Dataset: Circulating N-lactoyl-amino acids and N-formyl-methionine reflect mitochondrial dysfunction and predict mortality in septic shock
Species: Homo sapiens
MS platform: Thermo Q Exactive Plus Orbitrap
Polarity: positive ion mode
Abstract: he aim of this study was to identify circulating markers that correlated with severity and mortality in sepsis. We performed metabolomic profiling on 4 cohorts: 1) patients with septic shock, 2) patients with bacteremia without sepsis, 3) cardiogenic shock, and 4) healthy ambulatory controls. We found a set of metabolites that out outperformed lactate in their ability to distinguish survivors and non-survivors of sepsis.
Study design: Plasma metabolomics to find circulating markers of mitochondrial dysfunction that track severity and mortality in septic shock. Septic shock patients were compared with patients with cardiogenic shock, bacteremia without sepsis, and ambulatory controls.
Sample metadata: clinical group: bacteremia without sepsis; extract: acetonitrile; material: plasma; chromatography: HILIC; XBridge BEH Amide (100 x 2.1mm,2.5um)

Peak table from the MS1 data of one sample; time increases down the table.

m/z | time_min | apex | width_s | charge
217.017 | 2.66 | 8.6e4 | 14 | -
132.048 | 2.66 | 8.1e4 | 11 | -
256.129 | 2.66 | 7.1e4 | 10 | -
146.081 | 2.68 | 9.9e5 | 4 | -
211.119 | 2.68 | 4.0e5 | 12 | 1
139.050 | 2.68 | 1.2e5 | 12 | -
303.149 | 2.68 | 7.2e4 | 13 | -
134.081 | 2.72 | 1.4e5 | 28 | -
291.253 | 2.72 | 9.9e4 | 10 | -
167.093 | 2.74 | 1.2e6 | 13 | 1
300.217 | 2.74 | 6.9e5 | 21 | -
289.220 | 2.74 | 3.2e5 | 21 | -
116.071 | 2.74 | 2.8e5 | 13 | -
158.081 | 2.74 | 2.5e5 | 12 | -
358.259 | 2.74 | 2.4e5 | 25 | -
267.077 | 2.74 | 1.6e5 | 13 | -
291.222 | 2.74 | 1.5e5 | 19 | -
498.153 | 2.74 | 1.3e5 | 22 | -
899.635 | 2.74 | 1.0e5 | 27 | 1
494.193 | 2.74 | 6.7e4 | 19 | -
245.095 | 2.76 | 3.0e5 | 13 | -
199.108 | 2.76 | 2.3e5 | 16 | -
142.061 | 2.76 | 2.2e5 | 12 | -
263.103 | 2.76 | 9.7e4 | 24 | -
356.243 | 2.76 | 7.0e4 | 34 | -
146.075 | 2.76 | 6.4e4 | 10 | -
181.097 | 2.78 | 6.0e4 | 13 | -
128.082 | 2.80 | 1.0e6 | 11 | 1
84.081 | 2.80 | 1.6e5 | 13 | -
184.037 | 2.80 | 6.1e4 | 10 | -
204.134 | 2.82 | 1.5e6 | 11 | 1
147.085 | 2.82 | 6.6e5 | 11 | 1
462.267 | 2.82 | 4.6e5 | 33 | -
168.063 | 2.82 | 4.0e5 | 10 | -
212.103 | 2.82 | 2.2e5 | 12 | 1
434.317 | 2.82 | 1.5e5 | 33 | -
195.076 | 2.82 | 1.4e5 | 22 | -
235.119 | 2.82 | 1.4e5 | 13 | -
85.028 | 2.82 | 1.2e5 | 29 | -
312.208 | 2.82 | 1.2e5 | 24 | -
301.220 | 2.82 | 1.2e5 | 19 | -
987.595 | 2.82 | 1.1e5 | 27 | -
921.617 | 2.82 | 1.0e5 | 24 | 1
966.616 | 2.82 | 1.0e5 | 29 | -
576.236 | 2.82 | 9.3e4 | 30 | 1
189.056 | 2.82 | 9.1e4 | 11 | -
538.350 | 2.82 | 7.3e4 | 34 | 1
290.230 | 2.82 | 7.2e4 | 21 | -
153.058 | 2.82 | 7.2e4 | 12 | -
488.277 | 2.84 | 4.2e5 | 29 | -
167.074 | 2.84 | 2.9e5 | 11 | 1
137.046 | 2.84 | 1.9e5 | 12 | -
495.379 | 2.84 | 1.6e5 | 27 | -
216.069 | 2.84 | 1.0e5 | 26 | -
474.310 | 2.84 | 9.2e4 | 27 | -
234.085 | 2.84 | 8.0e4 | 11 | -
271.165 | 2.86 | 1.3e5 | 22 | -
166.050 | 2.86 | 7.9e4 | 10 | -
560.262 | 2.88 | 2.6e5 | 31 | 1
135.044 | 2.88 | 2.0e5 | 25 | -
132.987 | 2.88 | 1.4e5 | 13 | -
105.066 | 2.88 | 1.1e5 | 11 | -
247.108 | 2.88 | 9.0e4 | 17 | -
303.178 | 2.88 | 7.3e4 | 18 | -
377.154 | 2.88 | 7.0e4 | 23 | -
237.135 | 2.88 | 6.7e4 | 10 | -
386.124 | 2.88 | 6.7e4 | 27 | -
262.144 | 2.88 | 6.5e4 | 11 | -
536.333 | 2.88 | 6.4e4 | 6 | -
538.281 | 2.90 | 9.5e5 | 31 | 1
310.085 | 2.90 | 4.7e5 | 29 | 1
122.081 | 2.90 | 3.8e5 | 42 | -
190.050 | 2.90 | 3.7e5 | 24 | 1
105.034 | 2.90 | 3.0e5 | 8 | -
149.023 | 2.90 | 2.1e5 | 184 | -
135.997 | 2.90 | 1.3e5 | 11 | -
293.147 | 2.90 | 1.0e5 | 17 | -
641.213 | 2.90 | 7.7e4 | 12 | 1
988.599 | 2.90 | 6.6e4 | 25 | -
289.252 | 2.90 | 6.1e4 | 33 | -
143.082 | 2.92 | 1.8e5 | 12 | -
359.124 | 2.92 | 1.3e5 | 34 | -
494.286 | 2.92 | 9.9e4 | 24 | -
245.186 | 2.92 | 7.4e4 | 19 | -
203.128 | 2.92 | 6.7e4 | 18 | -
467.348 | 2.94 | 9.2e5 | 34 | 1
137.071 | 2.94 | 5.2e5 | 29 | -
180.065 | 2.94 | 3.9e5 | 22 | 1
442.184 | 2.94 | 2.5e5 | 17 | 1
490.207 | 2.94 | 2.4e5 | 20 | 1
167.107 | 2.94 | 2.2e5 | 22 | -
463.270 | 2.94 | 1.7e5 | 34 | -
225.110 | 2.94 | 1.3e5 | 19 | -
260.059 | 2.94 | 1.1e5 | 19 | -
605.236 | 2.94 | 1.1e5 | 18 | 1
117.055 | 2.94 | 1.0e5 | 35 | -
875.523 | 2.94 | 1.0e5 | 10 | 1
536.325 | 2.94 | 8.9e4 | 33 | -
185.117 | 2.94 | 8.3e4 | 19 | -
100.039 | 2.94 | 7.9e4 | 12 | -
757.399 | 2.94 | 7.0e4 | 8 | -
243.120 | 2.94 | 6.3e4 | 23 | -
93.070 | 2.94 | 5.7e4 | 18 | -
210.185 | 2.96 | 1.2e6 | 20 | 1
112.051 | 2.96 | 7.1e5 | 11 | -
479.229 | 2.96 | 6.7e5 | 23 | 1
139.148 | 2.96 | 5.1e5 | 20 | -
324.059 | 2.96 | 3.3e5 | 14 | 1
167.143 | 2.96 | 2.4e5 | 16 | -
273.095 | 2.96 | 2.1e5 | 14 | -
166.072 | 2.96 | 2.0e5 | 11 | -
315.133 | 2.96 | 1.9e5 | 31 | 1
404.228 | 2.96 | 1.9e5 | 16 | 1
100.112 | 2.96 | 1.5e5 | 92 | -
477.213 | 2.96 | 1.0e5 | 25 | 1
120.044 | 2.96 | 1.0e5 | 16 | -
284.107 | 2.96 | 9.3e4 | 12 | -
173.078 | 2.96 | 7.4e4 | 12 | -
735.417 | 2.96 | 7.4e4 | 8 | -
309.189 | 2.96 | 6.4e4 | 17 | -
462.281 | 2.96 | 5.8e4 | 7 | -
83.086 | 2.98 | 3.8e5 | 20 | -
97.101 | 2.98 | 6.4e4 | 14 | -
184.170 | 3.00 | 1.8e5 | 30 | -
185.092 | 3.00 | 1.8e5 | 12 | -
92.037 | 3.00 | 7.6e4 | 92 | -
308.085 | 3.02 | 9.8e5 | 12 | 1
283.104 | 3.02 | 8.9e5 | 12 | -
305.086 | 3.02 | 5.2e5 | 13 | 1
373.167 | 3.02 | 4.0e5 | 12 | 1
202.180 | 3.02 | 2.7e5 | 10 | -
201.073 | 3.02 | 2.5e5 | 12 | -
136.062 | 3.02 | 2.0e5 | 13 | -
231.056 | 3.02 | 1.9e5 | 12 | -
341.157 | 3.02 | 1.8e5 | 12 | -
256.300 | 3.02 | 1.7e5 | 100 | 1
81.070 | 3.02 | 1.3e5 | 18 | -
288.151 | 3.02 | 1.2e5 | 13 | -
653.383 | 3.02 | 9.1e4 | 8 | -
332.343 | 3.02 | 8.5e4 | 13 | -
330.124 | 3.02 | 8.2e4 | 16 | -
331.934 | 3.02 | 8.1e4 | 6 | -
356.128 | 3.02 | 7.6e4 | 13 | -
689.343 | 3.02 | 7.3e4 | 10 | -
803.436 | 3.02 | 6.9e4 | 11 | -
205.086 | 3.02 | 6.8e4 | 35 | -
428.215 | 3.02 | 6.8e4 | 16 | -
140.151 | 3.02 | 6.3e4 | 12 | -
246.108 | 3.02 | 5.7e4 | 8 | -
135.092 | 3.02 | 5.6e4 | 11 | -
314.129 | 3.04 | 5.1e5 | 16 | -
308.185 | 3.04 | 3.4e5 | 18 | -
321.059 | 3.04 | 1.6e5 | 13 | -
145.076 | 3.04 | 1.3e5 | 17 | -
587.405 | 3.04 | 1.3e5 | 10 | 1
636.218 | 3.04 | 1.1e5 | 10 | 1
83.033 | 3.04 | 1.0e5 | 14 | -
665.245 | 3.04 | 7.3e4 | 13 | -
348.136 | 3.04 | 6.3e4 | 13 | -
197.084 | 3.04 | 5.9e4 | 14 | -
259.075 | 3.06 | 1.7e5 | 12 | -
216.123 | 3.06 | 6.8e4 | 11 | -
202.107 | 3.06 | 6.1e4 | 13 | -
500.321 | 3.06 | 5.9e4 | 22 | -
370.096 | 3.08 | 1.2e6 | 12 | 1
201.022 | 3.08 | 3.0e5 | 12 | -
332.157 | 3.08 | 2.9e5 | 13 | 1
332.173 | 3.08 | 1.2e5 | 13 | -
701.230 | 3.08 | 1.1e5 | 11 | 1
200.997 | 3.08 | 7.5e4 | 23 | -
332.096 | 3.08 | 5.6e4 | 11 | -
121.065 | 3.10 | 4.1e5 | 13 | 1
262.012 | 3.10 | 3.2e5 | 11 | 1
174.103 | 3.10 | 2.7e5 | 7 | -
199.001 | 3.10 | 1.9e5 | 25 | -
75.055 | 3.10 | 1.6e5 | 28 | -
240.030 | 3.10 | 1.4e5 | 12 | -
457.071 | 3.10 | 1.4e5 | 7 | -
183.088 | 3.10 | 9.4e4 | 13 | -
435.088 | 3.10 | 8.3e4 | 10 | -
448.192 | 3.10 | 7.5e4 | 16 | -
242.048 | 3.10 | 7.3e4 | 12 | -
208.170 | 3.10 | 5.5e4 | 8 | -
175.002 | 3.12 | 4.7e5 | 5 | -
490.161 | 3.12 | 3.6e5 | 5 | 1
685.255 | 3.12 | 3.5e5 | 12 | 1
305.197 | 3.12 | 3.4e5 | 8 | 1
583.756 | 3.12 | 2.7e5 | 14 | -
104.992 | 3.12 | 2.4e5 | 12 | -
269.126 | 3.12 | 1.1e5 | 7 | -
468.180 | 3.12 | 1.0e5 | 9 | -
200.054 | 3.12 | 9.7e4 | 5 | -
224.029 | 3.12 | 7.8e4 | 11 | -
398.078 | 3.12 | 7.5e4 | 6 | -
261.095 | 3.12 | 6.3e4 | 7 | -
138.043 | 3.14 | 2.8e5 | 7 | -
273.084 | 3.14 | 1.2e5 | 5 | -
88.051 | 3.14 | 1.1e5 | 6 | -
85.028 | 3.14 | 1.0e5 | 5 | -
181.010 | 3.14 | 8.7e4 | 5 | -
105.034 | 3.16 | 2.6e5 | 13 | -
125.071 | 3.16 | 1.8e5 | 30 | -
181.061 | 3.16 | 1.8e5 | 10 | -
138.055 | 3.16 | 1.8e5 | 5 | -
274.201 | 3.16 | 1.7e5 | 14 | -
167.082 | 3.16 | 1.3e5 | 34 | -
641.308 | 3.16 | 7.8e4 | 7 | -
267.009 | 3.16 | 7.1e4 | 5 | -
188.071 | 3.18 | 1.2e6 | 11 | 1
257.113 | 3.18 | 5.7e5 | 8 | -
396.162 | 3.18 | 3.4e5 | 7 | -
251.102 | 3.18 | 2.3e5 | 5 | -
174.998 | 3.18 | 1.7e5 | 12 | -
82.945 | 3.18 | 1.5e5 | 19 | -
563.380 | 3.18 | 1.4e5 | 7 | -
96.922 | 3.18 | 1.4e5 | 18 | -
402.285 | 3.18 | 1.4e5 | 12 | -
360.274 | 3.18 | 1.2e5 | 41 | -
484.303 | 3.18 | 1.2e5 | 14 | -
186.076 | 3.18 | 9.6e4 | 6 | -
325.017 | 3.18 | 9.3e4 | 5 | -
350.233 | 3.18 | 9.3e4 | 22 | -
113.034 | 3.20 | 1.2e6 | 7 | -
360.203 | 3.20 | 3.9e5 | 7 | -
184.064 | 3.20 | 3.1e5 | 7 | -
193.163 | 3.20 | 2.7e5 | 6 | -
306.170 | 3.20 | 2.3e5 | 9 | -
245.077 | 3.20 | 2.2e5 | 8 | -
467.181 | 3.20 | 2.2e5 | 8 | -
696.312 | 3.20 | 1.7e5 | 5 | -
177.075 | 3.20 | 1.2e5 | 6 | -
146.060 | 3.20 | 9.6e4 | 11 | -
172.119 | 3.22 | 1.4e6 | 10 | -
603.265 | 3.22 | 2.5e5 | 8 | -
86.070 | 3.22 | 1.7e5 | 9 | -
370.172 | 3.24 | 8.4e5 | 8 | -
332.243 | 3.24 | 6.8e5 | 13 | 1
114.733 | 3.24 | 5.5e5 | 10 | -
113.405 | 3.24 | 5.3e5 | 8 | -
86.071 | 3.24 | 3.9e5 | 5 | -
313.133 | 3.24 | 2.3e5 | 12 | -
155.093 | 3.24 | 2.0e5 | 15 | -
71.048 | 3.24 | 1.7e5 | 10 | -
149.071 | 3.24 | 1.6e5 | 12 | -
72.044 | 3.24 | 9.4e4 | 6 | -
226.082 | 3.26 | 1.1e6 | 13 | -
152.022 | 3.26 | 5.7e5 | 9 | -
208.133 | 3.26 | 4.9e5 | 9 | -
100.076 | 3.26 | 4.3e5 | 16 | -
297.122 | 3.26 | 3.4e5 | 8 | -
104.107 | 3.26 | 2.5e5 | 8 | -
307.065 | 3.26 | 2.2e5 | 7 | -
431.276 | 3.26 | 9.7e4 | 11 | -
112.050 | 3.28 | 8.4e5 | 13 | -
371.166 | 3.28 | 6.2e5 | 9 | -
258.108 | 3.28 | 3.1e5 | 10 | -
99.043 | 3.28 | 3.0e5 | 12 | -
302.196 | 3.28 | 1.9e5 | 8 | -
279.131 | 3.29 | 6.6e5 | 8 | -
517.286 | 3.31 | 1.2e6 | 13 | 1
80.948 | 3.31 | 3.7e5 | 21 | -
102.066 | 3.31 | 1.3e5 | 7 | -
200.074 | 3.33 | 7.1e5 | 9 | -
425.189 | 3.33 | 1.7e5 | 5 | -
323.244 | 3.33 | 1.2e5 | 13 | -
114.108 | 3.35 | 1.4e6 | 5 | -
255.145 | 3.35 | 8.9e5 | 7 | -
284.185 | 3.35 | 7.7e5 | 11 | 1
124.087 | 3.35 | 3.7e5 | 86 | -
167.070 | 3.35 | 1.5e5 | 8 | -
220.133 | 3.35 | 1.3e5 | 9 | -
426.321 | 3.37 | 1.3e6 | 24 | 1
330.227 | 3.37 | 5.0e5 | 13 | -
137.083 | 3.37 | 3.4e5 | 9 | -
355.263 | 3.37 | 2.1e5 | 21 | 1
81.070 | 3.37 | 1.2e5 | 14 | -
312.130 | 3.39 | 1.1e6 | 9 | -
180.088 | 3.39 | 3.3e5 | 10 | -
97.028 | 3.39 | 1.8e5 | 5 | -
167.045 | 3.39 | 1.4e5 | 6 | -
351.066 | 3.39 | 1.2e5 | 8 | -
96.044 | 3.39 | 8.1e4 | 10 | -
105.034 | 3.39 | 6.1e4 | 7 | -
272.186 | 3.41 | 3.0e5 | 11 | -
156.077 | 3.41 | 2.4e5 | 8 | -
248.128 | 3.41 | 2.1e5 | 10 | -
373.273 | 3.41 | 2.0e5 | 24 | -
79.228 | 3.41 | 1.3e5 | 8 | -
269.074 | 3.41 | 1.3e5 | 8 | -
501.203 | 3.41 | 1.0e5 | 7 | -
229.082 | 3.43 | 6.0e5 | 10 | 1
133.050 | 3.43 | 3.0e5 | 8 | -
157.061 | 3.43 | 2.6e5 | 10 | -
211.071 | 3.43 | 2.6e5 | 8 | 1
79.006 | 3.43 | 1.2e5 | 7 | -
158.092 | 3.43 | 1.2e5 | 9 | -
200.139 | 3.43 | 8.1e4 | 7 | -
160.133 | 3.45 | 1.0e6 | 11 | 1
181.061 | 3.45 | 6.1e5 | 10 | 1
114.128 | 3.45 | 5.2e5 | 10 | -
100.112 | 3.45 | 5.0e5 | 6 | -
194.118 | 3.45 | 4.2e5 | 22 | 1
554.144 | 3.45 | 3.6e5 | 14 | 1
139.050 | 3.45 | 2.8e5 | 10 | -
240.071 | 3.45 | 1.9e5 | 20 | -
254.117 | 3.45 | 1.3e5 | 9 | -
378.176 | 3.45 | 1.2e5 | 16 | -
79.450 | 3.45 | 1.2e5 | 7 | -
223.097 | 3.45 | 1.1e5 | 10 | -
152.057 | 3.45 | 1.0e5 | 7 | -
208.170 | 3.45 | 1.0e5 | 10 | -
585.271 | 3.45 | 9.7e4 | 9 | -
402.285 | 3.45 | 7.8e4 | 10 | -
306.125 | 3.45 | 7.0e4 | 10 | -
182.117 | 3.45 | 6.7e4 | 4 | -
257.149 | 3.45 | 6.5e4 | 8 | -
159.051 | 3.47 | 5.6e5 | 9 | -
125.164 | 3.47 | 4.2e5 | 4 | -
174.149 | 3.47 | 3.9e5 | 10 | 1
179.147 | 3.47 | 1.7e5 | 4 | -
251.103 | 3.47 | 1.2e5 | 11 | -
233.128 | 3.47 | 1.2e5 | 9 | -
193.061 | 3.47 | 7.8e4 | 7 | -
122.024 | 3.47 | 6.1e4 | 7 | -
259.092 | 3.49 | 6.5e5 | 9 | 1
224.128 | 3.49 | 2.0e5 | 11 | -
165.076 | 3.49 | 1.7e5 | 10 | -
223.071 | 3.49 | 1.6e5 | 9 | -
169.061 | 3.49 | 1.0e5 | 9 | -
164.092 | 3.49 | 9.2e4 | 22 | -
200.128 | 3.49 | 6.1e4 | 10 | -
143.082 | 3.51 | 4.7e5 | 7 | -
665.245 | 3.51 | 1.6e5 | 7 | 1
149.071 | 3.51 | 1.6e5 | 15 | -
188.092 | 3.51 | 1.0e5 | 17 | -
181.044 | 3.51 | 5.6e4 | 5 | -
376.096 | 3.53 | 1.0e6 | 18 | 1
206.102 | 3.53 | 1.6e5 | 12 | -
377.145 | 3.53 | 1.3e5 | 9 | -
228.032 | 3.53 | 1.1e5 | 11 | -
171.088 | 3.53 | 8.9e4 | 11 | -
103.021 | 3.53 | 6.8e4 | 9 | -
121.065 | 3.53 | 6.5e4 | 5 | -
126.066 | 3.55 | 1.3e6 | 7 | 1
150.113 | 3.55 | 9.6e5 | 6 | 1
133.032 | 3.55 | 3.4e5 | 10 | -
154.072 | 3.55 | 3.4e5 | 10 | -
102.128 | 3.55 | 1.3e5 | 7 | -
285.027 | 3.55 | 1.3e5 | 9 | -
99.044 | 3.55 | 1.0e5 | 15 | -
182.052 | 3.55 | 8.5e4 | 9 | -
110.071 | 3.55 | 7.1e4 | 39 | -
583.255 | 3.58 | 5.7e5 | 7 | 1
298.115 | 3.58 | 5.4e5 | 9 | 1
158.118 | 3.58 | 4.9e5 | 9 | 1
207.049 | 3.58 | 1.2e5 | 10 | -
111.092 | 3.58 | 5.9e4 | 39 | -
197.129 | 3.60 | 7.9e5 | 9 | 1
101.060 | 3.60 | 6.0e5 | 9 | -
119.070 | 3.60 | 3.6e5 | 9 | -
133.043 | 3.60 | 2.0e5 | 7 | -
244.093 | 3.60 | 1.2e5 | 9 | -
182.067 | 3.60 | 1.1e5 | 9 | -
227.175 | 3.60 | 9.7e4 | 7 | -
374.254 | 3.60 | 6.4e4 | 10 | -
281.140 | 3.60 | 6.1e4 | 6 | -
167.091 | 3.62 | 5.5e5 | 10 | 1
83.049 | 3.62 | 5.1e5 | 11 | -
137.081 | 3.62 | 3.9e5 | 9 | -
192.069 | 3.62 | 1.6e5 | 16 | -
223.044 | 3.62 | 1.3e5 | 10 | -
127.075 | 3.62 | 7.7e4 | 13 | -
192.105 | 3.62 | 7.6e4 | 7 | -
150.058 | 3.62 | 7.2e4 | 15 | -
206.045 | 3.62 | 6.6e4 | 7 | -
235.169 | 3.62 | 5.7e4 | 10 | -
509.335 | 3.64 | 3.1e5 | 5 | -
91.054 | 3.64 | 2.8e5 | 12 | -
241.055 | 3.64 | 1.7e5 | 9 | -
245.150 | 3.64 | 1.2e5 | 5 | -
184.118 | 3.64 | 1.1e5 | 9 | -
265.981 | 3.64 | 9.1e4 | 7 | -
245.096 | 3.64 | 8.6e4 | 20 | -
414.300 | 3.66 | 1.0e6 | 5 | 1
147.065 | 3.66 | 8.9e5 | 12 | 1
432.311 | 3.66 | 5.2e5 | 5 | -
283.008 | 3.66 | 4.7e5 | 9 | 1
129.055 | 3.66 | 4.6e5 | 13 | -
449.337 | 3.66 | 3.4e5 | 5 | -
369.129 | 3.66 | 3.0e5 | 6 | -
111.044 | 3.66 | 3.0e5 | 15 | -
219.076 | 3.66 | 2.5e5 | 6 | -
332.243 | 3.66 | 2.3e5 | 15 | 1
301.139 | 3.66 | 1.9e5 | 9 | -
254.102 | 3.66 | 1.9e5 | 6 | 1
630.421 | 3.66 | 1.3e5 | 10 | 1
334.092 | 3.66 | 1.3e5 | 5 | -
107.049 | 3.66 | 1.2e5 | 7 | -
418.553 | 3.66 | 9.8e4 | 16 | -
267.979 | 3.66 | 9.7e4 | 6 | -
